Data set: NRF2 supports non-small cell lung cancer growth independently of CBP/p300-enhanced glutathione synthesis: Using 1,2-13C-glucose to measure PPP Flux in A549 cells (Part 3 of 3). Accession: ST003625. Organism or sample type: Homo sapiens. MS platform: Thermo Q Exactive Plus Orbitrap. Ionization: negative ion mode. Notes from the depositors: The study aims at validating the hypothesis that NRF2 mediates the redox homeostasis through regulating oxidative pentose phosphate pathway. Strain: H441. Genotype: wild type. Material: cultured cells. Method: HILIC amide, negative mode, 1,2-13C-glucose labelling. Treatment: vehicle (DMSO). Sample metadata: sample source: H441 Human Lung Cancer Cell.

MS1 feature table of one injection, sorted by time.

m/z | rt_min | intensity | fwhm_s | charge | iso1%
206.054 | 3.52 | 5.5e5 | 13 | 1 | 22
383.046 | 3.52 | 5.4e5 | 5 | 1 | 24
132.057 | 3.52 | 4.7e5 | 4 | - | -
92.033 | 3.53 | 4.2e6 | 2 | - | -
89.026 | 3.53 | 1.6e6 | 3 | - | -
89.021 | 3.53 | 1.3e6 | 5 | - | -
177.956 | 3.54 | 4.1e5 | 7 | - | -
89.051 | 3.54 | 1.6e6 | 1 | - | -
111.019 | 3.56 | 2.0e6 | 9 | - | -
180.066 | 3.56 | 6.8e5 | 4 | - | -
159.018 | 3.56 | 3.8e6 | 13 | - | -
286.177 | 3.57 | 3.8e5 | 3 | - | -
273.101 | 3.58 | 3.6e6 | 11 | 1 | 10
145.050 | 3.58 | 1.2e6 | 3 | - | -
132.011 | 3.58 | 3.7e5 | 5 | - | -
248.960 | 3.59 | 4.8e5 | 14 | - | -
297.083 | 3.59 | 3.6e5 | 5 | - | -
83.024 | 3.59 | 3.6e5 | 12 | - | -
215.140 | 3.60 | 5.0e5 | 2 | - | -
71.013 | 3.60 | 1.5e6 | 5 | - | -
115.030 | 3.60 | 7.5e5 | 9 | - | -
248.962 | 3.60 | 5.0e5 | 8 | - | -
88.997 | 3.60 | 4.3e5 | 1 | - | -
145.041 | 3.60 | 4.2e5 | 7 | - | -
271.051 | 3.61 | 1.2e6 | 2 | 1 | 10
89.050 | 3.61 | 8.1e5 | 2 | - | -
163.051 | 3.61 | 5.8e5 | 8 | - | -
242.101 | 3.61 | 1.6e6 | 5 | 1 | 13
161.045 | 3.61 | 1.2e6 | 9 | - | -
181.062 | 3.61 | 3.3e6 | 9 | 1 | 8
310.151 | 3.61 | 1.3e6 | 3 | - | -
101.023 | 3.61 | 1.1e6 | 10 | - | -
244.108 | 3.61 | 9.1e5 | 5 | 1 | 11
198.074 | 3.62 | 3.8e6 | 3 | 1 | 8
143.034 | 3.62 | 8.3e5 | 8 | - | -
312.158 | 3.62 | 6.8e5 | 3 | 1 | 15
73.019 | 3.62 | 5.9e5 | 9 | - | -
89.940 | 3.62 | 4.5e5 | 8 | - | -
307.112 | 3.62 | 3.6e5 | 2 | - | -
131.034 | 3.62 | 4.7e5 | 8 | - | -
286.091 | 3.63 | 3.0e6 | 2 | 1 | 12
330.117 | 3.63 | 1.2e6 | 2 | 1 | 16
398.167 | 3.63 | 8.6e5 | 2 | 1 | 25
332.124 | 3.63 | 6.6e5 | 2 | - | -
254.080 | 3.63 | 5.9e5 | 2 | - | -
146.081 | 3.63 | 5.5e5 | 2 | - | -
400.174 | 3.63 | 4.4e5 | 2 | 1 | 23
92.927 | 3.63 | 4.0e5 | 2 | - | -
132.056 | 3.64 | 7.1e5 | 1 | - | -
88.997 | 3.64 | 4.9e5 | 1 | - | -
168.989 | 3.64 | 4.8e6 | 16 | - | -
123.901 | 3.64 | 3.0e6 | 5 | - | -
289.102 | 3.64 | 2.7e6 | 2 | 1 | 16
125.899 | 3.64 | 1.2e6 | 8 | - | -
134.864 | 3.64 | 4.9e5 | 3 | - | -
333.092 | 3.64 | 4.8e5 | 2 | - | -
219.036 | 3.64 | 4.5e5 | 3 | - | -
355.074 | 3.64 | 4.2e5 | 2 | 1 | 23
215.032 | 3.65 | 2.5e6 | 6 | - | -
217.039 | 3.65 | 1.5e6 | 5 | - | -
217.029 | 3.65 | 9.7e5 | 6 | 1 | 8
90.027 | 3.65 | 3.5e6 | 3 | - | -
242.065 | 3.65 | 9.3e5 | 2 | 1 | 16
244.071 | 3.65 | 9.1e5 | 1 | 1 | 9
247.081 | 3.65 | 5.3e5 | 2 | 1 | 15
246.078 | 3.65 | 4.4e5 | 1 | - | -
310.115 | 3.66 | 2.6e6 | 2 | 1 | 14
312.121 | 3.66 | 2.3e6 | 2 | 1 | 20
315.131 | 3.66 | 1.5e6 | 2 | 1 | 16
198.038 | 3.66 | 1.4e6 | 2 | 1 | 11
134.063 | 3.66 | 1.3e6 | 2 | - | -
133.060 | 3.66 | 1.0e6 | 2 | - | -
314.128 | 3.66 | 7.9e5 | 2 | - | -
203.055 | 3.66 | 5.9e5 | 2 | - | -
317.138 | 3.66 | 5.8e5 | 2 | - | -
200.045 | 3.66 | 4.5e5 | 2 | 1 | 22
111.019 | 3.67 | 2.1e6 | 7 | - | -
119.034 | 3.67 | 1.3e6 | 8 | - | -
189.040 | 3.67 | 9.3e5 | 2 | - | -
225.061 | 3.67 | 8.3e5 | 9 | 1 | 15
128.034 | 3.67 | 5.2e5 | 9 | 1 | 9
125.023 | 3.67 | 4.3e5 | 9 | - | -
271.141 | 3.67 | 4.0e5 | 2 | - | -
307.112 | 3.67 | 2.7e6 | 2 | 1 | 15
71.013 | 3.67 | 1.6e6 | 2 | - | -
231.135 | 3.67 | 6.3e5 | 2 | - | -
142.050 | 3.67 | 3.2e5 | 2 | - | -
389.058 | 3.68 | 4.1e5 | 2 | - | -
208.028 | 3.68 | 3.3e5 | 2 | - | -
132.057 | 3.68 | 1.1e6 | 2 | - | -
201.124 | 3.68 | 4.0e5 | 2 | 1 | 16
280.908 | 3.68 | 6.8e5 | 2 | - | -
196.946 | 3.68 | 4.3e5 | 3 | - | -
118.930 | 3.69 | 6.0e5 | 2 | - | -
378.886 | 3.69 | 5.1e5 | 2 | - | -
296.882 | 3.69 | 2.3e6 | 2 | 1 | 4
380.844 | 3.69 | 7.7e5 | 2 | - | -
214.048 | 3.69 | 7.7e5 | 5 | - | -
394.859 | 3.70 | 2.6e6 | 2 | 1 | 7
160.061 | 3.70 | 2.2e6 | 2 | 1 | 8
294.924 | 3.70 | 8.8e5 | 2 | - | -
478.821 | 3.70 | 7.2e5 | 2 | - | -
576.798 | 3.70 | 5.6e5 | 2 | - | -
309.113 | 3.70 | 4.5e5 | 2 | - | -
476.862 | 3.70 | 3.9e5 | 2 | - | -
60.016 | 3.70 | 3.1e6 | 1 | - | -
212.920 | 3.70 | 1.9e6 | 2 | - | -
217.119 | 3.70 | 8.2e5 | 2 | - | -
590.814 | 3.70 | 7.3e5 | 2 | 1 | 13
210.962 | 3.70 | 6.6e5 | 3 | - | -
308.940 | 3.71 | 1.4e6 | 3 | - | -
492.837 | 3.71 | 1.3e6 | 2 | 1 | 10
392.901 | 3.71 | 7.6e5 | 3 | - | -
174.992 | 3.71 | 4.1e5 | 4 | - | -
120.927 | 3.71 | 3.6e5 | 4 | - | -
226.936 | 3.71 | 4.7e6 | 3 | 1 | 7
520.868 | 3.71 | 3.5e6 | 3 | 1 | 11
506.852 | 3.71 | 2.4e6 | 2 | 1 | 10
618.845 | 3.71 | 1.4e6 | 3 | 1 | 18
604.830 | 3.71 | 1.4e6 | 2 | 1 | 11
406.917 | 3.71 | 1.1e6 | 4 | 1 | 12
224.978 | 3.71 | 9.9e5 | 9 | - | -
118.930 | 3.71 | 8.9e5 | 3 | - | -
504.894 | 3.71 | 6.4e5 | 3 | - | -
702.806 | 3.71 | 5.8e5 | 2 | - | -
716.822 | 3.71 | 4.5e5 | 2 | - | -
490.878 | 3.71 | 4.4e5 | 2 | - | -
688.791 | 3.71 | 3.3e5 | 2 | - | -
534.884 | 3.72 | 3.3e6 | 3 | 1 | 16
322.955 | 3.72 | 1.6e6 | 9 | - | -
420.933 | 3.72 | 1.3e6 | 5 | - | -
632.861 | 3.72 | 1.2e6 | 3 | 1 | 21
152.995 | 3.72 | 6.3e5 | 2 | - | -
214.030 | 3.72 | 4.5e5 | 1 | - | -
353.904 | 3.72 | 4.4e5 | 2 | - | -
730.838 | 3.72 | 4.1e5 | 2 | - | -
212.023 | 3.72 | 3.9e5 | 2 | - | -
440.903 | 3.72 | 3.6e5 | 2 | - | -
88.003 | 3.72 | 4.6e6 | 1 | - | -
171.965 | 3.72 | 1.7e6 | 2 | - | -
172.985 | 3.72 | 8.4e5 | 4 | - | -
132.945 | 3.72 | 7.2e5 | 3 | - | -
187.001 | 3.72 | 6.8e5 | 6 | - | -
367.920 | 3.72 | 6.7e5 | 2 | - | -
465.896 | 3.72 | 5.6e5 | 2 | - | -
451.881 | 3.72 | 3.8e5 | 2 | - | -
532.925 | 3.72 | 3.6e5 | 4 | - | -
185.980 | 3.73 | 2.0e6 | 2 | - | -
548.899 | 3.73 | 1.7e6 | 3 | 1 | 17
148.051 | 3.73 | 1.2e6 | 1 | - | -
646.876 | 3.73 | 5.0e5 | 3 | - | -
381.935 | 3.73 | 4.9e5 | 2 | - | -
116.927 | 3.73 | 4.8e5 | 2 | - | -
139.975 | 3.73 | 4.5e5 | 9 | - | -
212.004 | 3.73 | 4.0e5 | 2 | - | -
189.008 | 3.73 | 3.7e5 | 8 | - | -
648.875 | 3.73 | 3.6e5 | 2 | - | -
75.008 | 3.73 | 9.7e5 | 3 | - | -
518.909 | 3.73 | 5.0e5 | 4 | - | -
88.003 | 3.74 | 4.4e6 | 1 | - | -
230.007 | 3.74 | 1.1e6 | 2 | 1 | 10
116.034 | 3.74 | 9.2e5 | 3 | - | -
244.023 | 3.74 | 1.6e6 | 2 | 1 | 9
228.064 | 3.74 | 5.3e5 | 7 | - | -
74.024 | 3.74 | 4.7e5 | 3 | - | -
121.041 | 3.75 | 7.9e5 | 2 | - | -
98.024 | 3.75 | 6.4e5 | 6 | - | -
228.049 | 3.75 | 3.4e5 | 2 | - | -
114.935 | 3.76 | 1.1e6 | 12 | - | -
246.021 | 3.76 | 2.1e6 | 4 | 1 | 11
232.005 | 3.76 | 1.7e6 | 4 | 1 | 9
216.031 | 3.77 | 3.8e5 | 4 | - | -
61.017 | 3.77 | 3.0e6 | 2 | - | -
230.047 | 3.77 | 6.5e5 | 4 | - | -
157.054 | 3.78 | 7.1e5 | 4 | - | -
158.995 | 3.78 | 5.0e5 | 2 | - | -
65.013 | 3.78 | 1.5e6 | 34 | - | -
116.933 | 3.78 | 7.9e5 | 7 | - | -
128.034 | 3.78 | 6.7e5 | 1 | - | -
199.037 | 3.78 | 4.1e5 | 2 | - | -
112.984 | 3.79 | 2.7e6 | 4 | - | -
114.935 | 3.79 | 1.5e6 | 2 | - | -
130.957 | 3.81 | 8.3e5 | 3 | - | -
226.012 | 3.82 | 4.5e6 | 2 | 1 | 9
211.996 | 3.82 | 2.5e6 | 2 | 1 | 9
210.038 | 3.82 | 1.4e6 | 2 | 1 | 10
156.984 | 3.82 | 8.6e5 | 6 | - | -
196.022 | 3.82 | 6.6e5 | 2 | - | -
295.034 | 3.82 | 6.3e5 | 2 | - | -
142.968 | 3.82 | 3.5e5 | 1 | - | -
421.967 | 3.82 | 3.3e5 | 1 | - | -
132.029 | 3.82 | 3.5e5 | 3 | - | -
144.972 | 3.83 | 3.6e6 | 2 | - | -
61.017 | 3.83 | 3.4e6 | 3 | - | -
336.971 | 3.83 | 1.6e6 | 8 | 1 | 10
156.995 | 3.83 | 6.6e5 | 4 | - | -
238.994 | 3.83 | 1.3e6 | 8 | - | -
434.948 | 3.83 | 9.0e5 | 8 | - | -
142.980 | 3.83 | 3.4e5 | 3 | - | -
156.985 | 3.84 | 7.3e5 | 3 | - | -
265.075 | 3.85 | 5.2e5 | 2 | - | -
501.900 | 3.85 | 4.0e5 | 1 | - | -
515.916 | 3.85 | 3.7e5 | 1 | - | -
61.017 | 3.85 | 3.3e6 | 1 | 1 | 4
119.016 | 3.85 | 7.8e5 | 7 | - | -
227.077 | 3.85 | 6.3e5 | 1 | - | -
251.995 | 3.85 | 3.7e5 | 3 | - | -
163.060 | 3.85 | 3.5e5 | 3 | - | -
298.151 | 3.86 | 1.4e6 | 1 | - | -
191.994 | 3.86 | 1.1e6 | 3 | - | -
330.123 | 3.86 | 4.5e5 | 1 | - | -
135.050 | 3.86 | 4.5e5 | 7 | - | -
106.979 | 3.86 | 4.2e5 | 2 | - | -
273.110 | 3.86 | 3.7e5 | 1 | - | -
153.066 | 3.86 | 3.6e6 | 2 | 1 | 13
155.073 | 3.86 | 3.5e6 | 2 | 1 | 13
308.093 | 3.86 | 1.9e6 | 2 | - | -
306.087 | 3.87 | 4.4e6 | 2 | 1 | 12
106.980 | 3.87 | 9.9e5 | 2 | - | -
533.910 | 3.87 | 6.0e5 | 3 | - | -
614.916 | 3.87 | 4.9e5 | 2 | - | -
94.980 | 3.87 | 3.7e5 | 3 | - | -
537.008 | 3.87 | 2.6e6 | 2 | - | -
574.964 | 3.87 | 2.0e6 | 2 | - | -
217.039 | 3.87 | 1.7e6 | 1 | - | -
499.052 | 3.87 | 1.7e6 | 1 | - | -
212.979 | 3.87 | 1.0e6 | 9 | - | -
81.952 | 3.87 | 1.0e6 | 2 | - | -
197.939 | 3.87 | 8.8e5 | 2 | - | -
304.071 | 3.87 | 7.8e5 | 2 | - | -
539.004 | 3.87 | 5.8e5 | 1 | - | -
433.975 | 3.87 | 4.8e5 | 2 | - | -
125.956 | 3.87 | 3.9e5 | 1 | - | -
549.922 | 3.87 | 3.7e5 | 3 | - | -
449.949 | 3.88 | 4.4e6 | 2 | 1 | 9
125.003 | 3.88 | 3.7e6 | 2 | - | -
482.932 | 3.88 | 1.6e6 | 3 | - | -
612.919 | 3.88 | 1.5e6 | 2 | - | -
576.961 | 3.88 | 8.6e5 | 1 | - | -
290.972 | 3.88 | 6.3e5 | 2 | - | -
209.966 | 3.88 | 6.2e5 | 3 | - | -
310.108 | 3.88 | 4.4e5 | 2 | - | -
80.964 | 3.88 | 3.8e5 | 2 | - | -
531.952 | 3.88 | 3.7e5 | 2 | - | -
368.981 | 3.88 | 3.6e5 | 3 | - | -
411.993 | 3.88 | 3.4e5 | 2 | - | -
311.115 | 3.88 | 1.9e6 | 2 | - | -
146.081 | 3.88 | 1.9e6 | 3 | - | -
362.137 | 3.88 | 1.5e6 | 1 | - | -
547.926 | 3.88 | 1.1e6 | 2 | - | -
348.097 | 3.88 | 5.4e5 | 1 | - | -
112.050 | 3.88 | 4.8e5 | 8 | - | -
303.179 | 3.88 | 3.1e6 | 1 | - | -
384.955 | 3.88 | 1.6e6 | 3 | - | -
187.108 | 3.88 | 1.2e6 | 2 | - | -
271.095 | 3.88 | 1.1e6 | 1 | - | -
343.037 | 3.88 | 8.6e5 | 2 | - | -
370.939 | 3.88 | 6.9e5 | 3 | - | -
273.101 | 3.88 | 6.2e5 | 2 | - | -
330.114 | 3.88 | 6.1e5 | 1 | - | -
300.157 | 3.88 | 5.4e5 | 1 | - | -
484.930 | 3.88 | 5.2e5 | 3 | - | -
150.048 | 3.88 | 4.1e5 | 1 | - | -
187.072 | 3.88 | 3.7e5 | 2 | - | -
151.051 | 3.88 | 3.3e5 | 2 | - | -
119.034 | 3.89 | 3.4e6 | 3 | - | -
206.010 | 3.89 | 2.8e6 | 4 | - | -
279.042 | 3.89 | 2.7e6 | 2 | - | -
101.023 | 3.89 | 2.5e6 | 7 | - | -
73.019 | 3.89 | 2.4e6 | 3 | - | -
71.013 | 3.89 | 2.4e6 | 3 | 1 | 12
227.068 | 3.89 | 2.0e6 | 2 | - | -
145.041 | 3.89 | 1.9e6 | 3 | - | -
179.055 | 3.89 | 1.7e6 | 3 | - | -
117.048 | 3.89 | 1.6e6 | 1 | - | -
103.030 | 3.89 | 1.5e6 | 6 | - | -
133.041 | 3.89 | 1.2e6 | 2 | - | -
241.084 | 3.89 | 1.1e6 | 3 | - | -
185.093 | 3.89 | 1.0e6 | 3 | - | -
121.041 | 3.89 | 1.0e6 | 3 | - | -
167.082 | 3.89 | 8.4e5 | 3 | - | -
468.916 | 3.89 | 8.0e5 | 3 | - | -
232.105 | 3.89 | 7.9e5 | 2 | - | -
265.066 | 3.89 | 7.7e5 | 1 | - | -
296.135 | 3.89 | 7.5e5 | 1 | - | -
113.023 | 3.89 | 6.9e5 | 3 | - | -
87.008 | 3.89 | 5.6e5 | 3 | - | -
86.032 | 3.89 | 5.4e5 | 3 | - | -
114.027 | 3.89 | 4.8e5 | 1 | - | -
130.930 | 3.89 | 4.7e5 | 1 | - | -
328.153 | 3.89 | 4.6e5 | 2 | - | -
184.058 | 3.89 | 4.2e5 | 1 | - | -
263.068 | 3.89 | 4.1e5 | 2 | - | -
87.035 | 3.89 | 3.8e5 | 4 | - | -
405.921 | 3.89 | 3.8e5 | 3 | - | -
566.894 | 3.89 | 3.6e5 | 1 | - | -
132.037 | 3.89 | 3.4e5 | 3 | - | -
265.075 | 3.89 | 3.4e5 | 2 | - | -
386.953 | 3.89 | 3.3e5 | 2 | - | -
163.051 | 3.89 | 3.6e6 | 6 | - | -
417.939 | 3.89 | 2.3e6 | 2 | 1 | 11
200.032 | 3.89 | 1.4e6 | 4 | - | -
403.923 | 3.89 | 1.2e6 | 2 | - | -
61.025 | 3.89 | 1.1e6 | 3 | - | -
319.961 | 3.89 | 1.1e6 | 4 | - | -
93.048 | 3.89 | 9.4e5 | 3 | - | -
73.025 | 3.89 | 9.0e5 | 2 | - | -
198.074 | 3.89 | 8.8e5 | 2 | - | -
303.988 | 3.89 | 5.4e5 | 3 | - | -
161.045 | 3.89 | 4.5e5 | 4 | - | -
166.076 | 3.89 | 4.3e5 | 4 | - | -
74.031 | 3.89 | 4.1e5 | 3 | - | -
580.910 | 3.89 | 4.1e5 | 2 | - | -
401.965 | 3.89 | 3.9e5 | 2 | - | -
239.077 | 3.89 | 3.8e5 | 3 | - | -
123.059 | 3.89 | 3.8e5 | 3 | - | -
283.077 | 3.89 | 3.3e5 | 1 | - | -
214.048 | 3.90 | 3.9e6 | 3 | 1 | 9
92.042 | 3.90 | 1.1e6 | 3 | - | -
72.019 | 3.90 | 6.0e5 | 2 | - | -
105.048 | 3.90 | 5.3e5 | 3 | - | -
501.900 | 3.90 | 5.1e5 | 2 | - | -
104.042 | 3.90 | 4.5e5 | 3 | - | -
144.972 | 3.90 | 3.3e6 | 2 | - | -
117.048 | 3.90 | 1.6e6 | 2 | - | -
278.044 | 3.90 | 1.6e6 | 4 | - | -
515.916 | 3.90 | 8.8e5 | 2 | - | -
246.121 | 3.90 | 7.1e5 | 3 | - | -
97.019 | 3.90 | 5.1e5 | 6 | - | -
123.963 | 3.90 | 3.6e5 | 1 | - | -
102.027 | 3.90 | 3.2e5 | 3 | - | -
344.098 | 3.91 | 4.1e5 | 2 | - | -
277.027 | 3.91 | 3.9e5 | 1 | - | -
410.003 | 3.91 | 3.5e5 | 2 | - | -
116.061 | 3.91 | 1.5e6 | 1 | - | -
264.028 | 3.91 | 7.3e5 | 3 | - | -
376.021 | 3.91 | 3.3e5 | 3 | - | -
144.972 | 3.92 | 3.9e6 | 1 | - | -
316.000 | 3.92 | 3.6e5 | 3 | - | -
218.022 | 3.92 | 4.9e5 | 4 | - | -
196.059 | 3.93 | 1.8e6 | 2 | 1 | 9
301.163 | 3.93 | 5.6e5 | 2 | - | -
182.043 | 3.93 | 4.7e5 | 2 | - | -
269.091 | 3.93 | 3.4e5 | 2 | - | -
115.058 | 3.93 | 4.6e6 | 2 | 1 | 2
267.075 | 3.93 | 1.0e6 | 2 | 1 | 18
296.126 | 3.93 | 7.2e5 | 3 | - | -
118.068 | 3.93 | 4.0e5 | 3 | - | -
216.046 | 3.93 | 3.3e5 | 4 | - | -
407.987 | 3.93 | 2.7e6 | 3 | 1 | 15
393.972 | 3.93 | 1.2e6 | 3 | 1 | 12
491.949 | 3.93 | 8.3e5 | 3 | 1 | 15
603.942 | 3.93 | 6.8e5 | 3 | 1 | 21
589.926 | 3.93 | 4.7e5 | 3 | - | -
505.964 | 3.94 | 1.7e6 | 3 | 1 | 24
310.010 | 3.94 | 1.4e6 | 3 | 1 | 13
295.995 | 3.94 | 4.3e5 | 2 | - | -
61.019 | 3.95 | 4.3e5 | 4 | - | -
339.061 | 3.95 | 7.5e5 | 4 | - | -
409.985 | 3.95 | 4.7e5 | 4 | - | -
115.030 | 3.96 | 3.7e6 | 2 | - | -
157.053 | 3.96 | 2.0e6 | 4 | 1 | 6
437.038 | 3.96 | 4.1e5 | 3 | - | -
60.990 | 3.96 | 3.3e5 | 2 | - | -
310.898 | 3.97 | 3.3e5 | 8 | - | -
187.001 | 3.97 | 4.5e5 | 13 | - | -
241.955 | 3.97 | 3.6e5 | 8 | - | -
408.875 | 3.97 | 3.4e5 | 8 | - | -
649.878 | 3.98 | 3.7e5 | 6 | - | -
132.945 | 3.98 | 1.2e6 | 11 | - | -
60.019 | 3.98 | 4.8e5 | 3 | - | -
256.966 | 3.99 | 3.0e6 | 8 | - | -
632.861 | 3.99 | 2.8e6 | 7 | - | -
422.891 | 3.99 | 2.4e6 | 8 | - | -
618.845 | 3.99 | 7.9e5 | 6 | - | -
522.866 | 3.99 | 4.8e5 | 7 | - | -
335.930 | 3.99 | 3.3e5 | 6 | - | -
646.877 | 3.99 | 5.0e6 | 6 | 1 | 16
550.897 | 3.99 | 4.2e6 | 7 | 1 | 16
340.927 | 3.99 | 3.9e6 | 8 | 1 | 9
324.914 | 3.99 | 3.4e6 | 8 | - | -
91.030 | 3.99 | 3.4e6 | 3 | - | -
520.868 | 3.99 | 1.7e6 | 7 | - | -
634.859 | 3.99 | 1.4e6 | 6 | 1 | 17
326.912 | 3.99 | 6.9e5 | 9 | - | -
130.957 | 3.99 | 6.2e5 | 12 | - | -
60.990 | 3.99 | 6.0e5 | 5 | - | -
620.843 | 3.99 | 4.1e5 | 5 | - | -
716.822 | 3.99 | 3.7e5 | 4 | - | -
139.975 | 4.00 | 9.6e5 | 10 | - | -
226.936 | 4.00 | 7.3e5 | 10 | - | -
440.903 | 4.00 | 4.1e5 | 7 | - | -
353.949 | 4.00 | 4.4e6 | 8 | - | -
339.933 | 4.00 | 1.4e6 | 7 | - | -
454.918 | 4.00 | 1.1e6 | 6 | - | -
242.950 | 4.00 | 9.3e5 | 7 | - | -
538.880 | 4.00 | 4.0e5 | 4 | - | -
549.903 | 4.01 | 1.8e6 | 6 | - | -
744.854 | 4.01 | 1.3e6 | 6 | 1 | 27
537.885 | 4.01 | 3.3e5 | 7 | - | -
